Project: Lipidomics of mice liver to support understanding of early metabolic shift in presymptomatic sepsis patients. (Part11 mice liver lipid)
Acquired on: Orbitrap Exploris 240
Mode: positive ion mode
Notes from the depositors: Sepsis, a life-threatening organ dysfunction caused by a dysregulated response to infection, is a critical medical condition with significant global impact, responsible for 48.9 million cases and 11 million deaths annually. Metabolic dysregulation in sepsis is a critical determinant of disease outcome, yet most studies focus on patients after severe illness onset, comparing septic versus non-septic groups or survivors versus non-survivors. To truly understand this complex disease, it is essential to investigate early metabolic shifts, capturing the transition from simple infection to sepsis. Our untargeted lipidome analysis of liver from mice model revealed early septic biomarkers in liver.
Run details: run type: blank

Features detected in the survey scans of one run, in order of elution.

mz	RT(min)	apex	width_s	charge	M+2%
585.177	3.14	6.8e4	5	-	-
717.440	3.14	6.7e4	21	-	-
554.427	3.14	6.5e4	47	-	-
585.443	3.14	6.5e4	9	-	-
491.309	3.14	6.4e4	13	-	-
571.461	3.14	6.3e4	20	-	-
228.232	3.14	6.3e4	7	-	-
543.842	3.14	6.3e4	14	-	-
439.382	3.14	6.3e4	35	-	-
402.358	3.14	6.0e4	18	-	-
761.545	3.14	6.0e4	3	-	-
447.283	3.14	5.7e4	7	-	-
931.534	3.15	3.1e5	4	1	-
331.248	3.15	3.0e5	5	1	-
768.579	3.15	3.0e5	3	-	-
595.208	3.15	2.8e5	6	-	-
875.520	3.15	2.5e5	5	-	-
785.548	3.15	2.4e5	4	1	-
465.250	3.15	2.3e5	5	-	-
869.562	3.15	2.2e5	4	1	-
376.342	3.15	2.1e5	4	-	-
857.496	3.15	1.8e5	3	-	-
760.647	3.15	1.8e5	4	1	-
725.611	3.15	1.7e5	3	-	-
805.571	3.15	1.6e5	3	-	-
707.603	3.15	1.5e5	3	1	-
470.369	3.15	1.5e5	20	-	-
892.542	3.15	1.5e5	23	-	-
885.527	3.15	1.4e5	4	-	-
859.539	3.15	1.4e5	5	1	107
540.447	3.15	1.4e5	59	-	-
628.385	3.15	1.2e5	15	-	-
1127.883	3.15	1.1e5	3	-	-
461.241	3.15	1.0e5	4	-	-
363.311	3.15	9.0e4	7	-	-
809.564	3.15	8.8e4	3	-	-
387.215	3.15	8.7e4	5	-	-
686.506	3.15	8.5e4	9	-	-
641.213	3.15	8.4e4	6	-	-
584.196	3.15	8.1e4	3	-	-
969.484	3.15	7.7e4	4	-	-
495.251	3.15	7.6e4	4	-	-
612.375	3.15	7.3e4	8	-	-
364.342	3.15	7.0e4	5	-	-
1040.632	3.15	6.8e4	7	-	-
711.397	3.15	6.7e4	7	-	-
610.182	3.15	6.6e4	7	-	-
339.345	3.15	6.0e4	7	-	-
346.009	3.15	5.9e4	7	-	-
549.210	3.15	5.9e4	5	-	-
920.559	3.15	5.7e4	8	-	-
573.440	3.15	5.4e4	14	-	-
871.538	3.16	2.2e5	4	1	-
573.226	3.16	1.8e5	5	-	-
616.463	3.16	1.8e5	15	-	-
350.254	3.16	1.7e5	21	-	-
783.687	3.16	1.3e5	5	-	-
587.367	3.16	1.2e5	11	-	-
921.508	3.16	1.2e5	4	1	-
672.411	3.16	1.1e5	17	-	-
227.175	3.16	1.0e5	406	-	-
513.418	3.16	9.7e4	19	-	-
908.552	3.16	9.6e4	25	-	-
984.725	3.16	9.2e4	6	-	-
251.047	3.16	8.7e4	8	-	-
484.294	3.16	8.6e4	3	-	-
943.503	3.16	8.6e4	4	-	-
267.268	3.16	8.5e4	3	-	-
876.472	3.16	7.8e4	5	-	-
601.471	3.16	7.7e4	7	-	-
811.106	3.16	7.4e4	39	-	-
636.480	3.16	7.1e4	9	-	-
321.264	3.16	6.6e4	97	-	-
352.160	3.16	6.4e4	5	-	-
301.147	3.16	6.2e4	9	-	-
472.285	3.16	6.2e4	5	-	-
545.193	3.16	5.6e4	5	-	-
406.121	3.16	5.4e4	22	-	-
1006.719	3.17	1.3e5	7	1	56
503.224	3.17	1.2e5	7	-	-
657.178	3.17	1.2e5	6	-	-
449.272	3.17	1.1e5	4	-	-
1034.678	3.17	1.1e5	7	1	-
518.369	3.17	1.1e5	7	-	-
528.246	3.17	8.7e4	6	-	-
868.647	3.17	8.7e4	25	2	-
644.495	3.17	8.5e4	21	-	-
702.538	3.17	8.4e4	31	-	-
805.493	3.17	8.1e4	28	-	-
725.167	3.17	7.8e4	3	-	-
485.388	3.17	7.5e4	13	-	-
226.180	3.17	7.3e4	7	-	-
287.269	3.17	6.7e4	11	-	-
615.487	3.17	6.1e4	21	-	-
510.400	3.17	5.9e4	49	-	-
500.322	3.17	5.6e4	41	-	-
533.238	3.18	1.8e5	6	-	-
710.394	3.18	1.3e5	7	-	-
408.368	3.18	1.2e5	45	-	-
497.267	3.18	1.1e5	7	-	-
682.363	3.18	7.4e4	7	-	-
480.215	3.18	7.0e4	6	-	-
776.474	3.18	5.8e4	33	-	-
614.143	3.19	1.0e5	3	-	-
952.578	3.19	7.5e4	32	-	-
429.089	3.23	6.2e4	3	-	-
550.236	3.24	8.5e4	3	1	-
464.374	3.24	7.2e4	12	1	-
549.416	3.25	1.1e5	11	-	-
864.526	3.25	9.9e4	20	-	-
893.545	3.25	7.1e4	29	-	-
595.372	3.25	6.7e4	12	-	-
624.138	3.25	6.5e4	29	-	-
554.176	3.26	1.9e5	5	1	35
582.207	3.26	1.0e5	4	1	-
519.139	3.26	8.9e4	4	-	-
810.605	3.26	8.1e4	33	-	-
413.266	3.26	7.9e4	8	1	-
752.563	3.27	9.5e4	34	1	-
512.447	3.27	9.1e4	3	1	-
527.404	3.27	6.9e4	6	2	-
527.435	3.27	6.8e4	56	-	-
723.542	3.28	7.6e4	34	1	-
332.331	3.28	7.5e4	49	-	-
604.791	3.29	5.5e4	32	-	-
340.285	3.42	1.0e5	4	2	-
679.562	3.42	6.1e4	3	-	-
478.178	3.43	2.7e5	4	1	23
694.521	3.43	6.5e4	21	1	-
782.085	3.43	6.0e4	30	-	-
538.144	3.45	7.6e4	3	-	-
694.399	3.46	6.9e4	3	-	-
546.407	3.55	2.7e5	4	1	-
473.318	3.55	1.6e5	4	1	-
1013.751	3.55	6.2e4	31	-	-
566.176	3.57	1.5e5	4	1	38
478.178	3.62	7.3e4	4	-	-
687.507	3.63	6.3e4	13	-	-
682.180	3.72	1.2e5	39	3	-
366.866	3.72	6.0e4	9	-	-
721.208	3.73	1.4e5	13	-	-
701.862	3.73	1.2e5	5	-	-
839.624	3.73	1.2e5	4	2	-
926.688	3.73	1.1e5	5	2	-
521.327	3.73	1.0e5	10	2	-
286.926	3.73	9.4e4	43	-	-
985.231	3.73	9.2e4	17	-	-
615.455	3.73	8.0e4	7	-	-
748.541	3.73	7.5e4	5	-	-
390.401	3.73	6.8e4	9	-	-
477.301	3.73	5.7e4	13	-	-
729.224	3.74	2.0e5	3	-	-
716.229	3.74	1.7e5	3	1	62
759.233	3.74	1.2e5	49	3	-
643.151	3.74	1.2e5	6	3	-
533.280	3.74	1.2e5	45	-	-
743.240	3.74	1.1e5	4	-	-
272.876	3.74	1.0e5	595	-	-
1014.253	3.74	9.8e4	8	-	-
535.335	3.74	9.8e4	5	-	-
333.300	3.74	9.6e4	144	-	-
992.741	3.74	9.5e4	5	-	-
760.236	3.74	9.4e4	11	-	-
731.535	3.74	9.2e4	5	1	-
587.869	3.74	8.7e4	5	-	-
740.890	3.74	8.7e4	6	-	-
1130.839	3.74	8.6e4	5	-	-
690.501	3.74	8.5e4	7	-	-
1042.773	3.74	8.4e4	7	-	-
557.348	3.74	8.2e4	6	-	-
1071.792	3.74	8.2e4	5	2	-
453.344	3.74	8.0e4	19	-	-
579.361	3.74	7.8e4	7	-	-
721.544	3.74	7.7e4	5	-	-
672.526	3.74	7.1e4	6	-	-
656.494	3.74	6.8e4	5	-	-
352.306	3.74	6.6e4	6	-	-
673.415	3.74	5.9e4	6	-	-
734.529	3.74	5.8e4	7	-	-
309.227	3.74	5.5e4	10	-	-
571.429	3.74	5.4e4	10	-	-
223.064	3.75	3.1e5	4	-	-
203.086	3.75	2.6e5	3	-	-
297.082	3.75	2.1e5	5	-	-
739.886	3.75	2.0e5	6	3	-
315.093	3.75	1.8e5	3	-	-
463.131	3.75	1.6e5	5	-	-
779.251	3.75	1.4e5	30	-	-
355.070	3.75	1.4e5	4	-	-
662.498	3.75	1.3e5	9	3	-
300.916	3.75	1.2e5	4	-	-
700.427	3.75	1.1e5	5	-	-
304.896	3.75	9.7e4	25	-	-
227.449	3.75	9.6e4	3	-	-
429.089	3.75	9.1e4	3	-	-
684.203	3.75	8.0e4	5	-	-
225.043	3.75	7.9e4	2	-	-
631.393	3.75	7.7e4	9	-	-
642.479	3.75	7.7e4	6	-	-
637.468	3.75	7.7e4	7	-	-
